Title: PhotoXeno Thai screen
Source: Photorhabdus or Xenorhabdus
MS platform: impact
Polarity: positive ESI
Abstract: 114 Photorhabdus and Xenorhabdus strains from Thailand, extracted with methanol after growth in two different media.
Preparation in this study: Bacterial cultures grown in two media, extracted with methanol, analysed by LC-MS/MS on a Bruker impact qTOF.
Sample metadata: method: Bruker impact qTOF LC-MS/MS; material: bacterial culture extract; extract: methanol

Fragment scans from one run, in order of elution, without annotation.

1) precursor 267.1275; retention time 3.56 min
103.054 88
105.000 41
107.048 999
108.052 43
120.080 186
122.027 67
134.026 84
138.065 50
149.058 45
196.094 106

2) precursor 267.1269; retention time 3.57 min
97.966 59
98.059 59
103.053 96
104.999 45
105.069 78
107.048 999
108.049 41
110.070 92
111.091 62
112.038 62
113.963 41
115.054 44
119.061 47
120.079 197
122.028 49
125.069 56
129.102 59
130.067 56
134.027 206
166.086 62
177.099 69
196.095 227
212.111 41
220.090 53

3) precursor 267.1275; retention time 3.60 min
97.027 145
97.967 113
98.060 154
99.051 115
103.053 374
105.032 106
107.048 427
109.075 168
110.070 413
110.093 119
112.036 360
120.080 368
121.082 218
125.104 138
129.072 117
132.080 133
134.026 682
135.095 117
138.065 149
141.102 126
146.059 122
147.023 124
152.050 124
161.109 113
180.087 129
191.084 179
196.094 999
211.145 158

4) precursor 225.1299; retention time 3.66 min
97.075 64
98.059 43
105.044 303
107.048 144
114.102 186
118.063 76
118.943 65
120.079 263
121.062 57
122.096 999
123.100 135
124.038 149
125.106 62
128.069 535
130.065 47
134.097 44
134.956 72
137.108 49
139.121 49
147.091 166
148.075 49
148.092 45
161.108 45
164.117 102
181.096 66
181.145 114
183.090 61
190.097 127

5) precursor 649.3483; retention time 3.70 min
101.069 54
133.061 53
199.143 67
227.138 161
298.176 87
525.281 54
574.810 60
575.314 45
610.832 43
618.846 199
619.346 143
619.844 53
632.329 52
632.828 53
640.838 999
641.339 719
641.840 255
642.341 130
649.352 308

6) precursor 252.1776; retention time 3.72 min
95.059 53
120.080 74
121.075 115
122.083 106
123.091 126
134.956 64
149.071 113
149.109 69
150.079 174
151.086 376
152.090 45
165.139 51
173.071 46
177.102 87
191.119 57
193.134 999
194.138 95
236.002 49
252.182 67

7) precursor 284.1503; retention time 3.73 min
98.059 73
102.053 78
103.054 43
105.033 65
115.052 84
116.070 48
120.080 91
131.048 56
134.027 64
149.107 79
150.113 45
177.102 379
178.104 88
190.078 69
191.085 594
192.093 999
193.097 193
202.078 145
203.085 318
204.094 175
205.100 162
206.104 46
219.079 72
220.088 833
221.092 194
231.081 48
235.112 47
284.154 46

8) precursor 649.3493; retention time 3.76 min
101.070 41
133.060 101
199.143 54
227.139 262
298.177 142
338.169 55
527.773 40
618.844 168
619.343 158
619.843 56
632.325 62
640.839 999
641.338 799
641.839 329
642.338 121
649.351 312

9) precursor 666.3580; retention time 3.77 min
101.070 50
133.061 62
199.143 48
200.103 46
227.139 217
228.140 41
298.178 151
426.233 50
591.823 42
627.338 44
635.855 167
636.358 164
649.336 72
649.841 55
657.849 999
658.349 739
658.853 370
659.353 77
659.854 45
666.363 264

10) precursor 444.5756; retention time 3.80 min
100.075 438
104.052 142
128.108 177
129.103 145
133.060 530
135.091 430
143.116 145
156.102 170
171.113 151
199.145 750
200.103 446
227.140 999
298.178 252
302.162 160
364.197 269
367.246 218
390.874 287
396.882 670
402.225 191
416.223 523
416.893 348
423.734 203
429.220 208
432.899 700
433.234 646
435.233 152
438.903 864
439.235 423

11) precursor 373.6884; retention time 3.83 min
104.051 383
110.068 494
111.043 412
112.077 325
112.087 337
114.090 604
116.071 320
120.078 430
126.055 418
128.105 383
128.116 488
129.068 453
129.102 679
131.046 424
134.955 383
136.061 378
146.059 325
147.110 349
153.100 412
155.081 453
156.102 343
164.096 331
177.033 999
182.081 383
195.118 325
235.118 349
300.140 366
370.174 308

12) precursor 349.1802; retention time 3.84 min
96.044 32
110.070 63
112.086 67
120.079 90
122.070 49
124.021 95
128.070 50
128.106 103
129.102 109
130.086 39
132.101 46
133.032 32
134.026 322
135.029 32
135.090 59
136.075 31
140.015 31
156.103 44
166.086 39
170.059 35
174.067 59
185.095 39
191.092 67
221.125 35
244.165 31
254.161 31
267.132 56
349.183 999

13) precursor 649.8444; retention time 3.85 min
101.070 67
133.060 98
199.144 90
200.103 45
227.139 300
298.177 166
575.310 43
610.331 44
618.845 144
619.340 178
619.841 93
632.327 65
632.826 64
640.839 998
641.337 999
641.837 474
642.338 162
642.836 49
649.848 320

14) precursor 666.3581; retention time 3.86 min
133.060 44
227.139 212
298.176 92
384.032 47
635.855 167
636.355 101
636.860 46
649.340 50
657.850 999
658.351 646
658.851 262
659.354 72
666.363 305

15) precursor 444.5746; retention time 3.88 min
100.074 393
133.061 308
135.092 161
171.116 147
199.143 514
200.103 275
217.137 147
227.138 999
228.142 162
298.176 217
327.113 142
363.861 133
364.194 136
371.173 181
390.872 161
396.882 638
422.261 146
425.877 193
426.209 228
430.238 138
432.900 508
433.232 271
435.223 218
438.900 503
439.238 430
440.211 228
440.880 226
442.234 141

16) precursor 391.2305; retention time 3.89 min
102.053 44
108.080 138
110.096 308
112.111 130
120.079 42
129.102 46
136.074 52
149.023 67
179.154 785
180.156 69
205.133 44
223.144 999
224.147 173
391.233 62

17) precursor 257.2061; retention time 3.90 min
100.074 47
114.036 100
114.090 999
115.093 41
128.107 50
130.064 77
132.044 51
134.957 69
142.087 200
185.165 54
188.177 43
194.136 132
195.139 46

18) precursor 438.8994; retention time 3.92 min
129.102 213
133.058 216
174.111 270
196.093 225
237.133 153
244.119 162
265.101 222
267.132 759
269.165 147
280.144 168
292.132 162
349.214 168
352.203 180
354.666 156
370.186 207
382.659 153
402.886 153
419.198 147
421.760 228
426.892 189
429.237 192
434.891 786
435.196 192
435.234 999
435.902 204
436.181 162
436.214 156
437.198 216

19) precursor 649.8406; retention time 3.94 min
101.070 66
133.060 94
199.144 50
200.103 56
227.139 315
298.176 171
525.773 42
528.266 59
575.308 64
618.846 91
619.338 209
619.838 113
632.330 41
632.822 52
640.839 446
641.334 999
641.834 593
642.335 207
642.835 64
649.847 392

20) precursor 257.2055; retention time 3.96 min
112.086 75
114.090 999
115.092 62
128.105 145
128.143 100
133.032 42
134.956 74
142.085 490
143.090 44
171.151 47
185.164 62
188.176 149
194.136 55
213.159 253
214.161 47

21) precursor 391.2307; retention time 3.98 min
108.080 163
110.096 380
112.111 124
124.038 50
152.070 70
179.154 775
180.158 89
205.135 50
223.144 999
224.147 130
391.234 47

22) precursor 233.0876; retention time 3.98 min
97.989 573
98.059 194
105.032 253
106.064 181
108.044 287
110.068 257
117.914 181
118.064 337
121.050 190
129.075 261
130.062 299
132.045 228
134.027 282
134.060 291
135.042 236
136.039 434
142.068 177
142.084 177
146.073 223
161.071 177
166.052 266
174.054 211
181.096 367
188.071 169
193.131 177
202.076 270
204.094 181
233.091 999

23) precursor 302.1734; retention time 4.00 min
98.060 310
102.053 331
103.054 421
107.048 999
112.020 531
112.084 505
120.081 599
128.105 426
129.068 358
130.085 342
131.117 736
132.080 505
132.103 400
134.955 741
141.970 363
146.060 473
156.102 541
163.085 352
166.054 352
173.072 352
173.129 463
185.106 541
188.072 489
189.068 494
203.084 547
212.059 321
217.100 337
289.060 373

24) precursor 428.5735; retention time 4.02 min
114.053 138
116.070 449
120.080 419
128.106 695
129.108 167
130.064 113
132.081 118
134.027 161
134.096 117
136.042 280
144.080 106
149.023 110
156.079 113
156.102 259
157.106 117
171.114 184
198.091 233
214.116 106
246.115 168
263.139 285
264.124 999
265.125 247
341.150 619
389.171 796
390.170 199
391.176 99
407.181 155
408.186 175

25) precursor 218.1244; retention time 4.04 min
95.059 168
97.991 95
101.921 106
103.053 999
107.049 609
108.080 115
113.007 135
115.054 154
120.081 223
121.026 123
121.076 106
123.055 457
130.063 201
131.049 582
132.045 143
134.955 176
135.027 97
138.999 135
146.059 201
146.097 183
148.076 104
159.091 115
161.106 90
173.061 99
187.121 101
189.069 123
191.086 481
192.093 205

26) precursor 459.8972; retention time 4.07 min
104.052 490
128.105 46
129.101 220
143.118 42
147.078 55
147.112 148
156.100 63
177.102 280
187.088 55
227.139 66
235.093 134
236.096 41
236.140 42
240.134 53
258.144 66
263.090 88
346.209 42
371.127 42
403.234 248
404.239 42
423.158 59
443.900 145
444.234 103
445.259 70
454.229 69
454.893 43
457.262 153
459.901 999

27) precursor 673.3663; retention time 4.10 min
101.070 167
129.102 49
133.060 142
135.092 47
199.144 55
200.104 87
213.160 168
226.121 70
227.139 326
241.154 438
242.156 58
243.143 47
298.177 93
312.192 276
374.132 74
426.235 47
544.792 51
599.331 54
642.863 205
643.364 144
643.865 53
656.343 80
656.841 55
664.855 999
665.360 594
665.860 313
666.361 94
673.373 49

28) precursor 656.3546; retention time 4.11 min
133.059 51
200.102 41
227.139 84
241.154 102
298.176 49
312.193 65
581.822 55
625.850 193
626.354 135
639.338 61
647.847 999
648.348 618
648.848 269
649.349 96
656.361 243

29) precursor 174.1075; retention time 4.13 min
103.052 40
106.999 41
115.053 118
117.070 97
121.076 44
127.053 45
128.061 169
128.106 132
129.069 161
130.064 46
132.101 999
133.064 75
133.105 51
134.094 42
155.064 51
157.064 45

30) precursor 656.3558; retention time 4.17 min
101.070 43
133.060 52
227.139 86
241.155 121
298.177 48
312.192 71
581.820 41
625.853 156
626.353 117
626.852 51
639.336 66
647.847 999
648.347 813
648.848 320
649.349 97
656.360 288

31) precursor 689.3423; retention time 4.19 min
104.051 75
129.104 66
147.113 53
187.089 36
200.174 41
235.094 45
240.133 77
263.088 65
275.174 31
310.143 34
338.169 61
347.126 31
352.150 94
353.152 34
374.131 165
375.137 41
394.167 34
398.136 32
427.706 30
451.842 31
512.192 32
513.257 65
515.227 30
516.792 32
558.810 32
624.328 39
687.384 34
689.349 999

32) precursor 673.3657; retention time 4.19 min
129.103 256
133.059 241
227.136 251
241.152 497
280.138 301
298.175 316
308.156 291
352.153 447
352.208 266
371.191 432
377.183 316
407.145 246
490.267 371
497.264 241
554.261 311
583.782 236
600.321 231
642.863 361
656.336 286
657.647 236
661.861 346
664.858 999
665.355 929
665.856 552
666.364 341
666.817 241
669.294 387
669.346 683

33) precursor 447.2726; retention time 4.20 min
120.080 134
126.102 83
128.106 143
132.102 118
150.057 128
156.102 93
169.134 96
174.114 162
200.176 240
201.123 131
226.156 117
263.095 128
271.108 123
272.176 84
275.148 95
279.172 112
291.704 122
300.170 104
310.133 84
333.216 138
352.161 90
369.187 272
370.189 129
371.176 999
372.182 116
387.199 165
445.257 239
447.278 118

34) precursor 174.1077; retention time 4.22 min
97.063 59
101.002 49
128.061 122
128.106 165
129.067 48
132.101 999
133.104 120

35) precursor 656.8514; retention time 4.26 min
133.060 72
227.139 105
241.156 188
298.176 49
312.192 117
582.312 60
617.831 46
626.345 207
626.848 157
639.826 61
647.848 133
648.341 999
648.842 602
649.342 230
649.844 75
656.852 391

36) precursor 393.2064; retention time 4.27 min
96.054 71
98.060 54
107.048 56
110.071 100
120.080 264
128.108 65
129.099 63
131.059 58
132.101 69
133.076 74
148.076 72
149.022 175
150.066 145
169.032 62
175.098 82
177.067 55
193.109 72
202.061 75
213.123 77
219.086 61
221.105 76
224.129 117
265.093 83
278.221 56
290.152 84
291.152 70
334.189 76
393.209 999

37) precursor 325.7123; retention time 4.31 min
104.051 88
116.070 158
120.080 174
128.107 48
129.102 999
130.065 41
134.026 61
134.955 81
136.076 68
146.061 50
169.133 414
170.137 41
197.129 206
226.155 802
227.157 85
244.167 139
261.025 59
269.174 565
270.179 50
279.135 58
325.715 44

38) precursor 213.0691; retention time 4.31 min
98.059 144
114.091 321
120.080 130
122.096 43
124.028 70
124.991 62
127.086 45
129.068 41
137.047 61
138.126 107
139.044 49
143.030 40
146.059 40
154.072 65
164.017 45
164.071 454
165.024 61
165.074 73
167.060 64
168.101 57
173.039 151
183.149 141
191.049 84
195.057 40
210.023 475
211.025 87
211.145 999
213.073 258

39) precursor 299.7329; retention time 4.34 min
114.091 999
115.093 65
120.081 43
142.086 308
150.128 43
160.144 94
185.165 60
213.161 95

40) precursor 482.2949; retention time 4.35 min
116.070 106
120.080 999
155.081 126
158.060 611
160.076 929
166.086 391
171.113 109
173.092 208
175.087 237
185.071 130
186.055 619
199.108 220
203.082 135
211.123 329
211.144 204
213.066 147
240.148 140
253.119 181
255.076 119
256.130 443
341.220 150
369.214 184
398.183 151
466.685 128
475.196 652
475.698 368
476.199 143
478.234 131

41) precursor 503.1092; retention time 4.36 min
98.058 300
116.071 289
120.079 999
129.102 733
134.094 375
136.020 323
136.078 560
146.060 341
149.073 289
153.064 375
155.081 416
156.101 537
166.087 283
167.118 283
182.119 289
191.076 283
197.129 774
205.066 347
213.121 404
229.155 329
243.135 370
310.178 918
318.146 318
329.031 294
351.077 681
407.227 733
424.243 341
448.205 294

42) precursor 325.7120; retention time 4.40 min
98.059 64
104.052 179
116.070 302
129.102 999
130.105 68
133.031 51
146.063 61
150.058 105
169.134 389
183.149 41
197.128 160
226.155 959
227.158 150
244.165 114
249.130 178
269.173 700
270.142 44

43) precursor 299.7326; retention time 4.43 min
100.074 48
114.091 999
115.094 50
120.080 86
126.055 59
129.102 44
132.082 75
142.086 812
143.089 93
157.134 187
160.145 59
170.059 51
171.150 49
175.087 41
185.130 100
185.163 89
188.175 127
196.133 43
201.055 86
206.152 48
213.161 235
220.089 65
223.943 47
253.165 90
298.211 180

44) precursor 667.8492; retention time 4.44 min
133.060 156
227.138 160
241.155 148
255.173 90
298.176 157
302.137 102
312.192 128
345.091 251
624.351 103
632.856 182
633.356 157
633.861 82
637.344 120
637.842 91
646.843 68
654.855 720
655.355 999
655.856 425
656.355 222
659.340 700
659.840 497
660.343 296
660.847 87
663.372 157
663.865 252
664.364 124
664.870 78
667.853 164

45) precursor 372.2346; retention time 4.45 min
112.086 16
126.102 27
159.092 70
188.070 66
205.097 44
230.165 30
239.186 19
256.198 19
256.210 20
279.198 353
279.700 100
280.201 23
284.207 18
342.715 19
363.726 17
372.238 999

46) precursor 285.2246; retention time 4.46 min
96.080 54
97.076 57
100.111 999
101.114 76
103.053 67
110.070 80
112.086 64
114.091 496
117.070 81
120.081 153
125.022 52
130.065 117
142.087 104
149.070 72
165.089 73
191.085 136
192.092 190
193.091 155
201.102 65
203.085 67
204.090 77
205.100 79
211.145 52
213.163 89
220.089 153
221.093 133
227.183 68
230.198 101

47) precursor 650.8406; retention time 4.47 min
133.061 46
227.138 130
298.176 91
611.822 42
620.335 164
620.835 97
621.335 49
633.820 56
642.329 999
642.831 587
643.331 296
643.835 91
650.843 253

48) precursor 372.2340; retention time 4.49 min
112.085 19
115.086 19
126.102 41
159.091 65
173.042 15
188.071 83
205.097 46
223.157 25
225.170 19
239.150 14
242.198 16
256.196 14
270.192 19
279.198 332
279.699 91
280.200 20
287.218 14
342.714 26
355.211 14
363.724 19
372.238 999

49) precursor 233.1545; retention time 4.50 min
103.053 65
112.087 67
115.083 68
120.080 211
129.102 74
132.102 999
133.105 123
133.948 60
136.111 135
159.091 203
162.126 74
173.043 221
173.084 57
181.097 69
185.165 265
189.137 62
194.992 57
195.092 58
195.161 139
213.158 71
214.132 69
220.089 64
220.143 156
230.077 84
230.201 62
231.078 70
231.171 545
233.153 77

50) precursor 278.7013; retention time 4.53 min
100.110 53
103.054 275
104.054 45
105.033 111
107.048 40
114.090 54
115.054 78
120.080 292
128.069 41
131.049 315
142.040 70
155.058 58
157.073 45
167.072 50
178.077 51
190.079 112
191.085 554
192.093 764
193.096 133
202.078 208
203.086 239
204.094 115
205.102 121
219.080 87
220.088 999
221.092 155
235.112 49

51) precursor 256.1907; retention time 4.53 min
95.059 999
96.062 122
101.948 91
103.055 95
106.065 133
107.049 103
109.075 127
114.089 100
115.055 131
117.069 95
118.063 92
120.067 361
121.074 103
123.054 640
126.101 202
130.065 478
132.045 271
134.955 164
136.075 94
146.059 109
149.070 88
154.097 111
157.076 233
158.060 190
158.080 92
166.073 102
175.086 127
211.124 89
